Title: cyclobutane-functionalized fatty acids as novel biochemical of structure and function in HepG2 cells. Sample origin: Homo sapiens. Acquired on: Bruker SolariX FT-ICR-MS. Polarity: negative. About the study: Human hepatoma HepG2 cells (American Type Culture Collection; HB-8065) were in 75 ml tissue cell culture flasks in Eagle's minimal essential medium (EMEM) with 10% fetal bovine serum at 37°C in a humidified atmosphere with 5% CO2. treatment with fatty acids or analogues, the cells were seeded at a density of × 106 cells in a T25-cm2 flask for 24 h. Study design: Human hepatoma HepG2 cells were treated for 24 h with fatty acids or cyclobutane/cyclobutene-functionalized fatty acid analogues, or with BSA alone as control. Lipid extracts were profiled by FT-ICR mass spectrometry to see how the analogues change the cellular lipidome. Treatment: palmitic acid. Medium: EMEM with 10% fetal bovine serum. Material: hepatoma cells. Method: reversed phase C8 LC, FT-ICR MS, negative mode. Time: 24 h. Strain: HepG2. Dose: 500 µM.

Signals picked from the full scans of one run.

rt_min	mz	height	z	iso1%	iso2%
25.48	229.506	4.8e5	3	40	-
25.48	1040.623	4.6e5	1	67	-
25.48	714.463	4.0e5	-	-	-
25.48	1377.933	2.2e5	1	102	65
25.48	714.446	1.5e5	-	-	-
25.48	1419.977	1.4e5	-	-	-
25.50	238.178	8.5e5	-	-	-
25.50	837.527	4.0e5	-	-	-
25.50	756.462	1.7e5	-	-	-
25.50	892.567	1.7e5	-	-	-
25.51	1470.993	1.4e5	-	-	-
25.53	1501.974	2.2e5	-	-	-
25.53	824.525	1.9e5	-	-	-
25.53	1418.018	1.8e5	-	-	-
25.53	716.515	1.5e5	-	-	-
25.54	836.524	8.8e5	-	-	-
25.54	715.474	2.7e5	-	-	-
25.54	1605.016	2.4e5	1	91	-
25.54	1578.999	1.5e5	1	112	-
25.56	714.493	1.8e7	1	41	10
25.56	889.557	3.9e6	1	51	17
25.56	775.531	4.9e5	-	-	-
25.56	915.572	4.2e5	1	71	35
25.56	1480.973	3.4e5	-	-	-
25.56	296.540	2.0e5	3	50	-
25.56	357.250	1.5e5	-	-	-
25.57	238.178	1.1e6	3	40	-
25.57	1429.958	7.5e5	1	89	45
25.57	715.512	5.7e5	-	-	-
25.57	1446.993	2.8e5	1	74	-
25.57	357.262	2.7e5	2	41	-
25.57	1417.015	2.4e5	-	-	-
25.57	663.508	2.0e5	-	-	-
25.57	1495.996	1.6e5	-	-	-
25.59	726.492	5.3e5	1	55	-
25.59	1475.022	1.9e5	-	-	-
25.59	1528.995	1.6e5	1	74	-
25.59	715.464	1.6e5	-	-	-
25.60	740.474	2.1e5	-	-	-
25.62	753.510	3.3e5	-	-	-
25.62	1277.761	2.2e5	1	61	-
25.62	687.483	2.0e5	-	-	-
25.62	782.477	1.5e5	-	-	-
25.63	246.851	5.0e5	-	-	-
25.63	1445.989	2.5e5	-	-	-
25.65	1455.975	5.1e5	1	87	52
25.65	814.530	2.5e5	-	-	-
25.66	752.507	8.4e5	-	-	-
25.66	853.558	2.9e5	-	-	-
25.66	1481.983	2.9e5	-	-	-
25.66	1251.747	2.0e5	1	74	-
25.68	1025.222	1.8e5	1	96	-
25.68	370.270	1.6e5	2	37	-
25.68	1024.630	1.5e5	-	-	-
25.69	246.851	6.4e5	-	-	-
25.69	804.538	1.6e5	-	-	-
25.70	852.554	4.8e5	-	-	-
25.70	740.533	3.1e5	-	-	-
25.70	740.544	1.6e5	-	-	-
25.72	741.485	1.7e5	-	-	-
25.72	857.588	1.7e5	-	-	-
25.72	774.511	1.6e5	-	-	-
25.72	859.669	1.5e5	-	-	-
25.72	812.505	1.4e5	-	-	-
25.73	747.549	3.0e6	-	-	-
25.73	722.498	2.7e5	1	59	-
25.75	812.525	1.6e6	1	46	-
25.76	1054.637	2.2e5	1	47	-
25.78	749.555	3.4e5	-	-	-
25.78	747.532	2.4e5	-	-	-
25.78	249.198	1.9e5	3	42	-
25.78	255.523	1.5e5	-	-	-
25.78	808.492	1.4e5	-	-	-
25.79	673.468	3.7e5	-	-	-
25.79	1532.001	1.6e5	1	97	-
25.82	762.384	2.3e5	-	-	-
25.84	790.521	3.0e6	1	54	13
25.84	748.513	3.4e5	1	61	-
25.84	839.543	2.4e5	-	-	-
25.84	816.535	2.1e5	1	50	-
25.85	674.471	2.0e5	-	-	-
25.85	778.516	1.8e5	-	-	-
25.85	263.524	1.7e5	3	43	-
25.85	1522.018	1.6e5	-	-	-
25.87	647.453	8.6e5	1	39	-
25.87	610.531	7.0e5	1	42	-
25.87	790.540	1.8e5	-	-	-
25.88	748.553	1.4e6	-	-	-
25.88	978.644	7.7e5	1	55	17
25.90	747.567	2.4e5	1	51	-
25.91	1004.658	3.1e5	1	62	-
25.91	1523.022	1.5e5	-	-	-
25.93	838.539	4.5e5	-	-	-
25.93	689.522	2.5e5	1	48	-
25.94	636.545	2.3e5	1	43	-
25.94	891.573	2.0e5	-	-	-
25.96	1030.672	1.5e5	-	-	-
25.97	255.523	3.5e5	-	-	-
26.00	613.494	2.5e6	1	44	9
26.00	702.493	3.9e5	1	52	-
26.00	816.601	2.4e5	1	65	-
26.00	204.508	1.5e5	-	-	-
26.02	729.511	3.8e5	1	27	-
26.02	1344.996	1.8e5	1	69	-
26.02	842.614	1.7e5	-	-	-
26.03	639.509	4.2e6	1	43	10
26.03	1068.652	5.0e5	1	57	24
26.03	1371.010	2.1e5	1	90	-
26.03	213.181	2.0e5	3	50	-
26.03	1361.003	2.0e5	1	79	-
26.03	741.537	1.7e5	-	-	-
26.05	740.507	1.1e7	1	46	11
26.05	1509.002	4.5e5	-	-	-
26.06	728.508	8.2e5	-	-	-
26.06	247.185	2.9e5	-	-	-
26.06	1334.993	2.1e5	1	112	-
26.08	665.523	8.3e5	1	43	14
26.08	1482.988	3.2e5	-	-	-
26.08	1473.008	2.9e5	-	-	-
26.08	917.587	2.0e5	1	58	-
26.08	740.473	1.9e5	-	-	-
26.09	752.345	8.3e5	1	34	-
26.09	609.547	1.6e5	-	-	-
26.11	1507.999	4.8e5	-	-	-
26.11	857.589	1.8e5	-	-	-
26.11	962.650	1.8e5	-	-	-
26.12	1472.005	3.9e5	-	-	-
26.15	804.539	2.2e5	-	-	-
26.17	856.585	2.4e5	-	-	-
26.20	802.521	1.6e5	-	-	-
26.21	1050.697	1.8e5	1	62	-
26.21	800.606	1.6e5	1	67	-
26.23	255.523	1.4e6	3	39	-
26.23	1524.033	4.5e5	-	-	-
26.23	1018.674	2.1e5	1	83	-
26.24	792.536	1.3e6	1	53	18
26.24	767.474	1.5e5	-	-	-
26.26	1498.013	9.2e5	1	118	70
26.26	1469.043	4.6e5	1	78	-
26.27	766.522	2.7e7	1	46	12
26.27	1534.018	1.8e6	1	97	43
26.27	255.523	1.7e6	3	42	-
26.27	1525.037	4.1e5	-	-	-
26.27	383.279	3.8e5	2	45	-
26.27	383.265	2.3e5	2	46	-
26.27	1527.049	1.9e5	1	62	-
26.27	1560.025	1.9e5	1	86	-
26.27	153.316	1.8e5	-	-	-
26.27	1279.777	1.5e5	-	-	-
26.27	992.660	1.5e5	-	-	-
26.29	834.506	3.9e5	1	58	-
26.29	827.084	1.5e5	-	-	-
26.30	1484.001	3.6e5	-	-	-
26.30	829.515	1.6e5	-	-	-
26.32	1526.044	3.7e5	-	-	-
26.33	255.523	1.4e6	-	-	-
26.33	1511.020	2.9e5	-	-	-
26.35	1485.003	2.9e5	-	-	-
26.35	856.629	1.4e5	-	-	-
26.39	1510.018	4.6e5	-	-	-
26.39	818.551	1.5e5	-	-	-
26.41	258.858	4.5e5	-	-	-
26.41	691.538	2.3e5	1	52	-
26.41	777.501	1.4e5	1	69	-
26.45	1194.730	3.3e5	1	96	48
26.45	778.550	1.9e5	1	54	-
26.45	790.415	1.7e5	-	-	-
26.47	247.522	6.8e5	-	-	-
26.47	238.850	6.7e5	-	-	-
26.47	789.529	4.2e5	-	-	-
26.47	747.533	2.0e5	-	-	-
26.48	690.494	5.9e5	1	52	12
26.48	1168.715	1.5e5	1	86	-
26.50	986.686	1.5e5	-	-	-
26.51	1032.688	2.3e6	1	58	18
26.51	716.492	1.0e6	-	-	-
26.51	638.561	6.3e5	1	32	-
26.51	716.481	4.9e5	-	-	-
26.51	716.472	2.2e5	1	62	-
26.51	716.464	1.7e5	-	-	-
26.53	716.549	1.7e5	-	-	-
26.53	1451.017	1.5e5	-	-	-
26.54	788.526	8.0e5	-	-	-
26.54	719.518	3.1e5	-	-	-
26.54	743.552	2.4e5	-	-	-
26.54	1463.017	2.1e5	-	-	-
26.54	1704.157	1.9e5	1	129	-
26.54	743.484	1.4e5	-	-	-
26.54	815.545	1.4e5	-	-	-
26.56	1006.674	1.5e6	1	59	24
26.56	1474.020	9.6e5	1	98	46
26.56	690.590	5.7e5	1	47	-
26.56	664.576	4.6e5	-	-	-
26.56	1419.030	1.6e5	-	-	-
26.56	371.265	1.6e5	2	51	-
26.56	358.258	1.5e5	2	42	-
26.56	1679.155	1.4e5	-	-	-
26.57	742.523	1.8e7	1	46	12
26.57	716.508	1.6e7	1	45	11
26.57	1460.008	1.2e6	1	89	48
26.57	247.523	1.1e6	3	42	-
26.57	238.850	9.4e5	3	42	-
26.57	1486.015	6.5e5	1	88	49
26.57	1433.988	5.8e5	1	83	50
26.57	717.488	2.3e5	1	58	-
26.57	358.270	2.2e5	2	47	-
26.57	811.510	1.5e5	-	-	-
26.57	1445.039	1.5e5	-	-	-
26.59	1448.005	7.5e5	1	97	45
26.59	371.278	2.6e5	2	45	-
26.60	754.522	7.7e5	1	55	-
26.60	742.488	3.2e5	-	-	-
26.60	667.539	2.7e5	1	52	-
26.60	665.579	2.4e5	-	-	-
26.60	1512.028	1.9e5	-	-	-
26.62	870.645	1.2e6	1	52	15
26.62	641.524	4.5e5	1	44	-
26.62	1477.033	2.5e5	-	-	-
26.62	742.479	2.1e5	-	-	-
26.63	784.493	2.3e5	-	-	-
26.63	1543.130	1.4e5	-	-	-
26.65	814.541	2.5e5	-	-	-
26.65	1479.045	1.7e5	-	-	-
26.65	671.069	1.5e5	-	-	-
26.66	844.631	5.5e5	1	55	-
26.66	1526.049	1.7e5	-	-	-
26.68	780.374	1.1e6	1	39	-
26.68	810.507	2.5e5	-	-	-
26.69	1016.694	3.7e5	1	61	29
26.71	859.668	1.7e5	-	-	-
26.71	747.532	1.4e5	-	-	-
26.74	990.680	7.7e5	1	58	22
26.75	637.577	1.6e5	-	-	-
26.77	777.548	3.3e5	-	-	-
26.78	258.858	5.1e5	-	-	-
26.78	854.650	4.1e5	1	62	-
26.78	1536.046	2.3e5	-	-	-
26.78	780.536	2.1e5	-	-	-
26.80	708.600	2.0e5	-	-	-
26.80	1173.249	1.7e5	-	-	-
26.80	1480.048	1.5e5	-	-	-
26.81	1046.704	1.4e5	-	-	-
26.84	678.591	2.9e5	-	-	-
26.84	776.488	1.9e5	-	-	-
26.86	828.637	7.6e5	1	42	13
26.86	258.858	5.6e5	-	-	-
26.86	652.576	2.0e5	-	-	-
26.89	776.527	1.0e7	1	44	-
26.89	1020.689	6.9e5	1	69	26
26.90	840.555	1.4e5	-	-	-
26.93	259.193	2.3e5	-	-	-
26.95	776.508	7.8e5	1	45	-
26.95	1508.020	5.0e5	-	-	-
26.95	267.531	1.7e5	-	-	-
26.96	803.544	1.5e6	-	-	-
26.96	776.555	3.1e5	1	50	-
26.98	258.858	5.3e5	-	-	-
26.98	1534.039	3.3e5	-	-	-
26.98	776.565	1.9e5	1	53	-
26.98	669.555	1.4e5	-	-	-
26.99	858.645	3.4e5	1	60	-
27.01	804.541	3.5e5	-	-	-
27.01	802.521	2.4e5	-	-	-
27.03	1004.695	2.7e5	1	67	-
27.03	1537.054	1.4e5	-	-	-
27.05	776.498	3.4e5	-	-	-
27.06	802.541	3.0e6	-	-	-
27.06	795.555	4.0e5	-	-	-
27.06	692.590	1.4e5	-	-	-
27.08	1424.106	1.4e5	1	109	-
27.09	692.606	2.0e6	1	52	11
27.09	1527.053	3.3e5	-	-	-
27.11	796.558	1.5e5	-	-	-
27.12	794.551	8.3e5	-	-	-
27.14	256.195	5.6e5	3	50	-
27.14	1502.037	3.6e5	-	-	-
27.14	842.651	2.7e5	-	-	-
27.14	1529.062	1.4e5	-	-	-
27.14	1537.050	1.4e5	-	-	-
27.15	768.537	9.8e6	1	50	13
27.15	1526.051	3.0e5	-	-	-
27.15	384.286	1.5e5	2	56	-
27.17	666.591	1.0e6	1	44	13
27.17	1500.029	6.8e5	-	-	-
27.17	836.522	3.0e5	-	-	-
27.17	751.516	2.8e5	-	-	-
27.17	1196.744	1.5e5	1	89	-
27.18	1034.703	1.2e6	1	55	24
27.18	1538.048	3.7e5	1	100	64
27.18	1528.058	2.5e5	-	-	-
27.18	1503.038	1.9e5	-	-	-
27.18	843.654	1.5e5	-	-	-
27.18	757.541	1.4e5	-	-	-
27.20	809.407	4.4e5	-	-	-
27.20	768.575	1.7e5	-	-	-
27.21	1501.032	6.7e5	-	-	-
27.21	779.534	3.4e5	-	-	-
27.24	808.404	1.0e6	-	-	-
27.24	829.559	2.8e5	-	-	-
27.24	670.074	2.2e5	-	-	-
27.24	776.575	1.5e5	-	-	-
27.26	756.538	2.8e5	-	-	-
27.29	872.660	6.5e5	1	55	-
27.29	1509.023	4.7e5	-	-	-
27.29	730.524	4.5e5	1	51	-
27.29	388.281	1.7e5	2	45	-
27.33	750.513	5.5e5	-	-	-
27.33	1535.042	3.7e5	-	-	-
27.33	804.542	3.4e5	-	-	-
27.35	778.532	1.2e6	-	-	-
27.35	258.858	5.3e5	-	-	-
27.35	821.570	2.1e5	1	39	-
27.35	706.621	1.7e5	-	-	-
27.36	828.556	4.7e5	-	-	-
27.36	1018.710	3.4e5	1	70	-
27.39	820.566	3.9e5	-	-	-
27.39	793.516	2.8e5	-	-	-
27.42	870.525	1.4e5	-	-	-
27.44	680.606	6.4e5	1	49	-
27.44	856.666	3.6e5	1	49	-
27.45	258.858	5.3e5	-	-	-
27.47	802.561	2.3e5	-	-	-
27.50	776.565	1.7e5	1	47	-
27.51	777.501	1.5e5	-	-	-
27.54	845.514	1.8e5	-	-	-
27.60	844.511	4.3e5	-	-	-
27.60	766.499	1.4e5	-	-	-
27.60	782.552	1.4e5	-	-	-
27.66	258.858	4.5e5	-	-	-
27.72	694.621	1.2e6	1	52	14
27.74	836.434	1.1e6	1	44	-
27.74	827.084	1.5e5	-	-	-
27.83	239.522	5.9e5	-	-	-
27.83	1478.042	2.4e5	1	72	-
27.87	718.494	4.2e5	1	45	-
27.89	771.556	4.0e5	-	-	-
27.90	744.508	1.4e5	-	-	-
27.92	1451.025	6.7e5	1	56	-
27.92	1476.034	5.2e5	1	84	-
27.92	720.513	1.4e5	-	-	-
27.95	770.553	7.0e5	-	-	-
27.95	786.508	3.0e5	-	-	-
27.95	718.486	2.7e5	1	33	-
27.95	718.479	1.9e5	1	47	-
27.95	744.512	1.6e5	-	-	-
27.96	1450.021	7.8e5	-	-	-
27.96	1464.037	5.2e5	-	-	-
27.96	718.574	1.4e5	-	-	-
27.99	744.538	4.9e6	-	-	-
27.99	239.522	9.7e5	3	45	-
27.99	1438.019	7.5e5	-	-	-
27.99	721.533	3.6e5	-	-	-
28.01	248.194	2.6e5	3	52	-
28.01	1453.030	1.5e5	-	-	-
28.01	1491.050	1.4e5	-	-	-
28.02	718.524	1.6e7	1	46	11
28.02	239.522	9.6e5	3	45	-
28.02	1440.026	3.1e5	1	41	-
28.02	1466.043	2.9e5	-	-	-
28.02	781.516	2.2e5	-	-	-
28.04	745.542	2.4e6	1	26	-
28.04	826.088	2.6e5	-	-	-
28.04	359.277	2.5e5	-	-	-
28.07	1439.023	6.9e5	-	-	-
28.07	1465.042	5.0e5	-	-	-
28.07	807.576	1.4e5	-	-	-
28.11	719.563	1.5e5	-	-	-
28.16	865.467	4.8e5	-	-	-
28.19	796.567	1.8e5	1	79	-
28.20	864.464	1.0e6	-	-	-
28.29	778.556	1.6e5	-	-	-
28.31	949.722	3.2e5	1	70	-
28.31	923.708	2.9e5	1	70	-
28.37	873.696	4.3e5	1	72	29
28.38	847.681	5.9e5	1	59	-
28.56	887.711	5.3e6	1	61	24
28.57	295.925	3.0e5	3	61	-
28.65	951.736	1.7e5	-	-	-
28.66	892.494	2.6e5	-	-	-
28.71	901.725	6.7e5	-	-	-
28.72	875.688	1.8e5	-	-	-
28.72	875.735	1.6e5	-	-	-
28.72	719.527	1.4e5	-	-	-
28.75	875.711	1.9e6	1	58	-
28.75	902.729	4.5e5	-	-	-
28.78	849.697	1.4e6	1	57	18
28.83	823.684	1.5e5	-	-	-
28.83	953.754	1.4e5	-	-	-
28.87	927.740	2.5e5	1	65	-
28.92	828.556	1.4e5	-	-	-
28.92	776.508	1.4e5	-	-	-
28.95	920.523	1.8e5	-	-	-
29.01	905.747	2.9e5	1	32	-
29.04	929.755	4.3e5	1	63	-
29.05	903.741	1.5e6	1	61	-
29.08	878.730	1.4e6	-	-	-
29.10	877.751	1.5e5	-	-	-
29.13	877.727	2.2e6	-	-	-
29.14	879.733	4.3e5	1	22	-
29.16	851.713	1.1e6	1	60	23
